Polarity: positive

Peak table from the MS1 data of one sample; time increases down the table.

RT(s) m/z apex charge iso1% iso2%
854 114.016 1.4e1 - - -
854 103.960 8.1e0 - - -
854 496.507 2.3e1 - - -
854 594.639 2.2e1 - - -
855 539.199 8.5e1 - - -
855 141.001 5.6e1 - - -
855 620.585 1.3e1 - - -
856 100.511 6.4e1 - - -
856 574.528 1.9e1 - - -
856 426.412 1.0e1 - - -
856 110.020 2.3e1 - - -
856 440.425 1.1e1 - - -
856 456.465 1.1e1 - - -
857 223.991 6.6e1 - - -
857 482.467 2.8e1 - - -
857 101.073 2.8e1 - - -
857 111.523 7.1e1 - - -
857 483.280 4.2e1 - - -
857 622.633 2.3e1 - - -
857 540.193 2.2e1 - - -
857 100.009 2.0e1 - - -
857 183.967 1.1e1 - - -
857 424.391 7.1e0 - - -
858 243.891 4.3e1 - - -
858 648.658 2.1e1 - - -
858 634.607 1.9e1 - - -
858 628.478 8.1e0 - - -
859 184.992 9.2e1 - - -
859 302.975 3.0e1 - - -
859 502.472 1.7e1 - - -
860 487.370 3.9e1 - - -
860 580.569 3.2e1 - - -
860 550.535 2.3e1 - - -
860 448.243 1.7e1 - - -
861 465.272 6.2e1 - - -
861 541.199 3.4e1 - - -
861 496.491 2.8e1 - - -
861 576.566 2.6e1 - - -
861 581.598 1.6e1 - - -
861 537.207 1.2e1 - - -
862 182.971 8.6e1 - - -
862 144.991 2.3e1 - - -
862 110.017 1.7e1 - - -
862 582.585 1.6e1 - - -
863 101.070 2.3e1 - - -
863 100.018 1.6e1 - - -
863 114.016 1.3e1 - - -
863 113.971 2.0e1 - - -
863 511.505 1.2e1 - - -
864 223.996 6.2e1 - - -
864 536.522 2.5e1 - - -
864 144.985 1.8e1 - - -
864 466.438 3.2e1 - - -
864 607.648 1.5e1 - - -
864 659.615 1.1e1 - - -
864 628.588 1.0e1 - - -
865 143.967 8.1e1 - - -
865 245.884 1.5e1 - - -
865 141.980 7.0e1 - - -
865 465.260 4.5e1 - - -
865 518.482 2.9e1 - - -
865 241.890 2.3e1 - - -
866 492.460 3.6e1 - - -
866 101.075 2.7e1 - - -
866 526.526 2.0e1 - - -
866 660.679 1.3e1 - - -
866 605.565 1.0e1 - - -
866 510.500 3.3e1 - - -
866 646.633 2.2e1 - - -
866 128.961 8.7e0 - - -
867 115.967 3.7e1 - - -
867 582.595 2.3e1 - - -
867 632.612 2.0e1 - - -
867 476.427 1.7e1 - - -
868 648.668 2.2e1 - - -
868 160.996 5.1e0 - - -
868 482.463 3.0e1 - - -
868 465.270 2.8e1 - - -
868 484.499 2.3e1 - - -
869 367.196 1.4e1 - - -
869 469.465 1.0e1 - - -
869 139.995 1.1e2 - - -
869 145.961 3.1e1 - - -
869 485.493 1.4e1 - - -
869 428.448 1.1e1 - - -
870 650.651 2.0e1 - - -
870 545.482 1.1e1 - - -
870 645.601 1.1e1 - - -
870 100.951 8.1e0 - - -
870 668.567 5.1e0 - - -
871 554.561 2.9e1 - - -
871 637.655 1.4e1 - - -
871 631.623 1.4e1 - - -
871 501.354 1.1e1 - - -
871 702.625 9.1e0 - - -
871 182.969 8.5e1 - - -
871 508.488 4.7e1 - - -
871 552.558 3.9e1 - - -
871 158.978 1.9e1 - - -
872 606.606 3.8e1 - - -
872 522.512 3.8e1 - - -
872 125.980 1.4e1 - - -
872 100.013 2.0e1 - - -
873 581.578 1.5e1 - - -
873 664.727 1.2e1 - - -
873 184.992 9.2e1 - - -
874 620.638 2.9e1 - - -
874 490.443 2.3e1 - - -
874 525.539 1.7e1 - - -
874 497.395 4.1e0 - - -
874 522.491 4.2e1 - - -
874 492.459 3.9e1 - - -
874 101.072 3.7e1 - - -
874 453.407 1.2e1 - - -
874 337.288 1.1e1 - - -
875 574.522 2.3e1 - - -
875 481.454 2.1e1 - - -
875 702.738 1.2e1 - - -
875 480.460 5.0e1 - - -
875 466.448 3.6e1 - - -
875 690.694 2.2e1 - - -
875 553.558 1.9e1 - - -
876 115.971 2.5e1 - - -
876 284.913 2.3e1 - - -
876 113.971 1.6e1 - - -
876 540.429 1.4e1 - - -
876 102.088 9.0e0 - - -
876 608.588 2.4e1 - - -
877 454.432 1.9e1 - - -
877 597.628 1.2e1 - - -
877 101.502 1.0e1 - - -
877 149.022 6.1e0 - - -
877 548.528 3.7e1 - - -
878 243.892 5.2e1 - - -
878 462.408 9.1e0 - - -
878 126.972 7.1e0 - - -
878 604.599 3.8e1 - - -
879 110.020 2.0e1 - - -
879 577.560 2.0e1 - - -
879 586.520 1.7e1 - - -
879 471.498 1.0e1 - - -
879 186.988 4.5e1 - - -
879 621.613 2.5e1 - - -
879 596.494 7.1e0 - - -
880 637.320 8.4e1 - - -
880 650.674 3.1e1 - - -
880 655.320 1.0e1 - - -
880 114.070 9.1e0 - - -
880 522.521 4.8e1 - - -
880 492.463 4.4e1 - - -
880 524.512 4.1e1 - - -
881 582.607 3.4e1 - - -
881 544.499 2.3e1 - - -
881 559.495 1.2e1 - - -
882 554.570 4.3e1 - - -
882 572.498 1.8e1 - - -
883 143.963 7.5e1 - - -
883 506.484 6.3e1 - - -
883 537.521 2.5e1 - - -
883 535.538 2.3e1 - - -
883 114.018 1.2e1 - - -
883 540.546 4.4e1 - - -
883 604.582 3.7e1 - - -
884 482.477 4.6e1 - - -
884 101.073 3.7e1 - - -
884 144.990 3.4e1 - - -
884 454.450 2.8e1 - - -
884 455.432 1.3e1 - - -
884 117.959 1.2e1 - - -
884 291.890 8.1e0 - - -
884 313.915 1.5e1 - - -
884 117.967 1.1e1 - - -
885 493.472 1.9e1 - - -
885 494.487 5.9e1 - - -
885 284.916 2.7e1 - - -
885 581.580 2.4e1 - - -
885 154.970 1.8e1 - - -
886 524.522 5.8e1 - - -
886 509.484 2.2e1 - - -
886 113.965 1.5e1 - - -
886 645.617 1.2e1 - - -
886 526.533 4.1e1 - - -
887 538.535 5.4e1 - - -
887 112.516 3.3e1 - - -
887 548.527 6.5e1 - - -
887 496.495 6.4e1 - - -
887 588.556 3.6e1 - - -
887 470.468 3.0e1 - - -
887 678.686 2.1e1 - - -
888 468.466 4.4e1 - - -
888 570.492 2.2e1 - - -
888 100.010 1.8e1 - - -
888 551.519 1.7e1 - - -
888 531.482 1.0e1 - - -
888 534.516 6.1e1 - - -
888 518.470 4.3e1 - - -
888 556.494 2.6e1 - - -
888 696.649 1.6e1 - - -
889 223.991 7.4e1 - - -
889 140.997 7.2e1 - - -
